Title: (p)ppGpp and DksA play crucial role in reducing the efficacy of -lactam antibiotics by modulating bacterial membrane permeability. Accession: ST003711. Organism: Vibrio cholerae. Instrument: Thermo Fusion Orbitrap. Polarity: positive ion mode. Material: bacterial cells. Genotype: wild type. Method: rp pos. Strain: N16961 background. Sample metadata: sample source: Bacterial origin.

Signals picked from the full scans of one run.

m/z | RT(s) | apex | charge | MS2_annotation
171.1380 | 557 | 1.3e5 | - |
179.1431 | 557 | 8.9e4 | - |
253.0835 | 557 | 8.7e4 | - |
489.2308 | 557 | 6.2e4 | - |
404.2070 | 559 | 1.5e6 | - | C22H30NO6+
409.1624 | 559 | 1.5e6 | - |
387.1803 | 559 | 8.2e5 | - | C22H27O6+
195.1380 | 559 | 1.7e5 | 1 |
217.1199 | 559 | 7.0e4 | - |
261.1460 | 559 | 6.9e4 | - |
135.0805 | 559 | 6.7e4 | - |
225.1486 | 561 | 7.6e4 | 1 |
223.1330 | 561 | 7.3e4 | - |
245.1147 | 561 | 4.8e4 | - |
274.2742 | 562 | 3.7e6 | - |
353.6397 | 562 | 8.3e5 | 2 |
706.2718 | 562 | 3.1e5 | 1 |
179.1067 | 562 | 1.5e5 | - |
321.1309 | 562 | 1.0e5 | - |
289.1410 | 562 | 8.7e4 | - |
267.1592 | 562 | 7.2e4 | - |
249.1487 | 562 | 6.7e4 | - |
177.1274 | 562 | 6.3e4 | - |
235.1693 | 564 | 1.7e5 | - | C15H23O2+
223.1693 | 564 | 8.2e4 | - |
376.2598 | 566 | 5.7e7 | 1 | C21H34N3O3+
398.2417 | 566 | 1.9e7 | 1 |
393.2863 | 566 | 1.9e7 | 1 |
773.4938 | 566 | 9.7e6 | 1 |
768.5383 | 566 | 5.3e6 | 1 |
751.5116 | 566 | 3.0e6 | 1 |
395.2332 | 566 | 8.3e5 | - |
476.1843 | 566 | 6.3e5 | 1 |
449.3487 | 566 | 5.0e5 | 1 |
421.3174 | 566 | 4.7e5 | 1 |
460.2119 | 566 | 4.6e5 | 1 |
444.2344 | 566 | 3.4e5 | 1 |
414.2156 | 566 | 2.2e5 | 1 |
216.6122 | 566 | 2.0e5 | - |
455.3017 | 566 | 1.9e5 | 1 |
456.2001 | 566 | 1.6e5 | - |
538.3319 | 566 | 1.6e5 | 1 |
207.6069 | 566 | 1.4e5 | - |
466.2293 | 566 | 1.4e5 | - |
432.1792 | 566 | 1.0e5 | - |
466.1556 | 566 | 8.4e4 | 1 |
465.3073 | 566 | 7.0e4 | 1 |
483.2191 | 566 | 6.4e4 | - |
509.3337 | 566 | 5.1e4 | - |
230.2479 | 568 | 2.4e5 | - |
225.1962 | 568 | 9.3e4 | - |
219.1591 | 569 | 5.6e5 | 1 | C11H23O4+
173.1536 | 569 | 1.0e5 | - |
87.0442 | 569 | 6.0e4 | - |
241.1411 | 571 | 1.3e6 | 1 | C11H22NaO4+
311.1853 | 571 | 6.0e5 | - |
251.1279 | 571 | 5.7e5 | - | C14H19O4+
273.1098 | 571 | 4.8e5 | 1 |
333.1672 | 571 | 3.9e5 | - |
415.3168 | 571 | 1.1e5 | - |
583.2553 | 571 | 9.7e4 | - |
235.1329 | 571 | 7.1e4 | - |
257.1148 | 571 | 6.1e4 | - |
165.1274 | 571 | 5.5e4 | - |
115.1118 | 571 | 5.3e4 | - |
317.1723 | 573 | 5.1e5 | - |
277.1799 | 573 | 2.4e5 | - |
175.1118 | 573 | 1.2e5 | - |
321.1309 | 573 | 5.6e4 | - |
425.1572 | 573 | 5.1e4 | - |
295.1905 | 575 | 3.6e5 | - |
288.2898 | 575 | 2.9e5 | 1 |
304.3000 | 576 | 5.9e7 | 1 | C21H38N [M]+
201.1250 | 576 | 1.0e5 | - |
170.0965 | 576 | 8.8e4 | 1 |
287.1253 | 576 | 5.0e4 | - |
271.1305 | 578 | 9.3e4 | - |
287.1408 | 578 | 8.1e4 | - |
201.1275 | 578 | 7.6e4 | - |
244.2635 | 578 | 6.2e4 | - |
249.1098 | 578 | 5.9e4 | - |
304.2313 | 578 | 5.8e4 | - |
267.1572 | 578 | 5.4e4 | - |
437.1937 | 580 | 2.5e6 | 1 |
432.2383 | 580 | 2.3e6 | 1 |
415.2116 | 580 | 1.3e6 | 1 |
249.1850 | 580 | 6.3e5 | - |
576.2804 | 580 | 2.8e5 | - | C30H42NO10+
149.0961 | 580 | 1.5e5 | - |
502.2800 | 580 | 1.2e5 | 1 |
460.2694 | 580 | 1.2e5 | - |
453.1674 | 580 | 1.1e5 | - |
237.1488 | 580 | 6.4e4 | - |
181.1587 | 582 | 2.6e5 | - |
203.1407 | 582 | 1.2e5 | - |
221.1537 | 582 | 9.4e4 | - |
328.3211 | 582 | 5.4e4 | - |
195.1015 | 583 | 2.4e5 | - |
273.1097 | 583 | 1.5e5 | - |
242.2478 | 583 | 7.1e4 | - |
